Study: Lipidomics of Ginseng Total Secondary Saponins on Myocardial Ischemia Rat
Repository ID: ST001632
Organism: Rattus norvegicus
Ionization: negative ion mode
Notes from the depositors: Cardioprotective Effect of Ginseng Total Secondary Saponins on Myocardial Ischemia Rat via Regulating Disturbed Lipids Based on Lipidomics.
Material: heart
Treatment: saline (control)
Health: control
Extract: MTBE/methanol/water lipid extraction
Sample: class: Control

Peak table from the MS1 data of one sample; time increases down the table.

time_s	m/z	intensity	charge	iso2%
549	568.635	1.8e3	-	-
549	568.020	1.6e3	-	-
550	960.632	1.4e4	-	-
550	834.586	1.1e4	-	-
550	1139.649	6.1e3	-	-
551	480.293	1.4e4	1	-
551	616.283	1.1e4	-	-
551	501.836	1.0e4	-	-
551	480.327	5.5e3	1	-
551	480.276	3.3e3	-	-
551	480.349	3.1e3	-	-
551	480.271	3.0e3	-	-
552	714.477	9.8e3	-	-
552	564.270	3.8e3	-	-
552	565.287	3.6e3	-	-
553	1051.595	1.3e4	1	-
553	715.468	9.3e3	-	-
553	1011.640	7.2e3	-	-
553	437.267	7.0e3	-	-
553	791.488	5.1e3	-	-
554	530.325	8.1e3	-	-
554	1082.572	4.3e3	-	-
554	500.278	3.2e3	-	-
555	1129.786	1.1e4	1	-
555	1019.630	7.3e3	-	-
555	966.659	5.7e3	-	-
555	961.685	3.7e3	-	-
556	1022.568	6.1e3	-	-
557	480.293	7.6e3	-	-
557	911.557	6.7e3	1	-
557	975.591	3.8e3	-	-
557	451.340	3.2e3	-	-
557	1029.688	2.9e3	-	-
558	495.289	7.5e3	-	-
558	742.498	4.9e3	-	-
558	925.527	4.1e3	-	-
558	904.668	1.8e3	-	-
559	1000.661	1.2e4	1	-
559	480.301	6.2e3	-	-
559	1053.544	4.7e3	-	-
559	829.558	4.6e3	-	-
559	939.640	4.1e3	-	-
560	993.541	1.3e4	1	-
560	535.244	6.4e3	1	-
560	509.241	3.8e3	-	-
561	519.262	8.7e3	-	-
561	536.260	5.7e3	-	-
561	569.309	2.3e3	-	-
561	952.565	2.3e3	-	-
562	655.244	7.4e3	-	-
562	828.553	7.2e3	-	-
563	958.615	1.2e4	1	-
563	556.340	1.2e4	1	-
563	871.547	5.1e3	-	-
563	946.614	3.1e3	-	-
563	723.232	2.8e3	-	-
564	980.597	3.2e3	-	-
565	574.313	1.0e4	-	-
565	551.280	4.2e3	-	-
565	576.412	2.0e3	-	-
565	556.386	1.6e3	-	-
566	588.331	3.0e3	-	-
567	602.259	6.8e3	-	-
567	477.297	5.4e3	-	-
568	473.283	9.5e3	1	-
568	527.315	3.6e3	-	-
568	566.347	2.8e3	-	-
569	532.386	6.4e3	-	-
569	564.331	3.9e3	-	-
571	477.299	8.5e3	1	-
571	730.408	8.4e3	1	-
571	661.276	6.5e3	-	-
571	776.413	5.5e3	1	-
571	545.287	4.9e3	-	-
572	717.548	8.2e3	1	-
573	622.373	8.2e3	1	-
573	741.548	3.1e3	-	-
574	752.510	9.4e3	1	-
574	691.533	8.8e3	1	-
574	466.331	6.6e3	-	-
574	534.318	3.1e3	-	-
575	735.520	1.4e4	1	-
575	739.534	4.6e3	-	-
575	734.524	3.7e3	-	-
575	429.267	3.5e3	-	-
576	716.475	3.2e3	-	-
576	738.538	2.8e3	-	-
576	587.239	2.0e3	-	-
576	691.224	1.8e3	-	-
577	650.366	6.1e3	1	-
577	718.353	2.3e3	-	-
578	558.402	4.0e3	-	-
578	791.490	2.5e3	-	-
580	692.552	3.4e3	-	-
583	562.313	9.3e3	1	-
583	630.301	2.8e3	-	-
584	453.302	1.9e3	-	-
585	532.341	2.6e3	-	-
585	509.289	2.1e3	-	-
585	683.258	1.5e3	-	-
585	600.391	1.3e3	-	-
586	743.564	3.8e3	-	-
586	695.556	2.1e3	-	-
586	725.510	1.7e3	-	-
586	568.266	1.1e3	-	-
587	533.286	7.0e3	-	-
587	855.539	4.7e3	-	-
587	939.644	2.9e3	1	-
587	601.275	2.2e3	-	-
587	719.663	1.8e3	-	-
588	804.541	1.2e4	1	-
588	453.303	6.3e3	-	-
588	786.555	5.7e3	-	-
588	803.545	3.9e3	-	-
588	863.568	3.5e3	-	-
588	790.570	2.4e3	-	-
589	769.579	7.6e3	1	-
589	791.566	4.5e3	1	-
589	455.319	4.3e3	-	-
589	806.582	2.1e3	-	-
589	768.583	2.1e3	-	-
589	854.542	1.2e3	-	-
590	455.283	6.5e3	-	-
590	862.573	2.2e3	-	-
590	719.770	1.0e3	-	-
591	807.578	2.0e3	-	-
593	662.279	1.8e3	-	-
595	728.392	8.6e3	-	-
597	610.373	3.7e3	-	-
598	712.441	3.3e3	-	-
601	712.397	1.2e4	1	-
601	566.346	1.9e3	-	-
602	681.297	5.6e3	-	-
602	500.279	2.5e3	-	-
603	664.381	4.8e3	-	-
603	564.332	2.2e3	-	-
608	576.329	5.7e3	-	-
609	508.342	1.3e4	1	-
609	622.410	4.1e3	-	-
610	479.308	1.2e3	-	-
611	479.315	5.5e3	-	-
611	547.303	4.2e3	-	-
612	904.575	1.8e3	-	-
612	828.570	1.4e3	-	-
613	774.398	5.3e3	-	-
613	728.392	1.3e3	-	-
614	465.305	1.2e4	-	-
614	534.357	7.3e3	1	-
614	533.293	2.8e3	-	-
615	623.238	4.4e3	-	-
618	858.418	2.6e3	-	-
618	505.330	2.0e3	-	-
619	826.391	1.0e4	1	-
619	775.393	1.0e4	-	-
619	748.374	7.8e3	1	-
619	790.430	6.2e3	1	-
620	950.676	2.5e3	-	-
621	844.401	1.2e4	1	-
621	730.408	9.8e3	1	-
621	540.272	2.5e3	-	-
622	793.403	6.5e3	-	-
623	766.385	1.1e4	1	27
623	587.239	1.3e3	-	-
625	774.434	9.7e3	1	-
625	939.643	8.0e3	1	-
625	695.564	5.7e3	-	-
625	966.663	5.1e3	1	-
625	728.428	4.8e3	-	-
625	792.494	2.9e3	-	-
625	904.575	2.9e3	-	-
625	743.562	2.7e3	-	-
625	762.513	2.5e3	-	-
626	721.579	1.5e4	1	-
626	457.334	1.4e4	-	-
626	527.321	7.1e3	-	-
626	727.630	6.7e3	-	-
626	866.603	6.3e3	-	-
626	859.570	6.1e3	-	-
626	861.664	5.1e3	-	-
626	454.322	4.2e3	-	-
626	725.568	4.0e3	-	-
626	456.338	3.9e3	-	-
626	718.567	3.5e3	-	-
626	600.390	3.1e3	-	-
626	790.584	3.0e3	-	-
627	791.583	1.2e4	1	-
627	867.599	8.5e3	-	-
627	456.302	6.0e3	-	-
627	610.409	3.9e3	-	-
627	838.594	3.7e3	-	-
628	996.670	6.2e3	-	-
628	791.491	3.8e3	-	-
628	526.325	3.3e3	-	-
630	536.342	6.7e3	-	-
630	1008.598	4.6e3	-	-
631	524.277	1.3e4	1	-
633	760.381	6.5e3	1	-
634	493.330	5.1e3	-	-
634	700.405	3.1e3	-	-
635	745.309	1.1e4	-	-
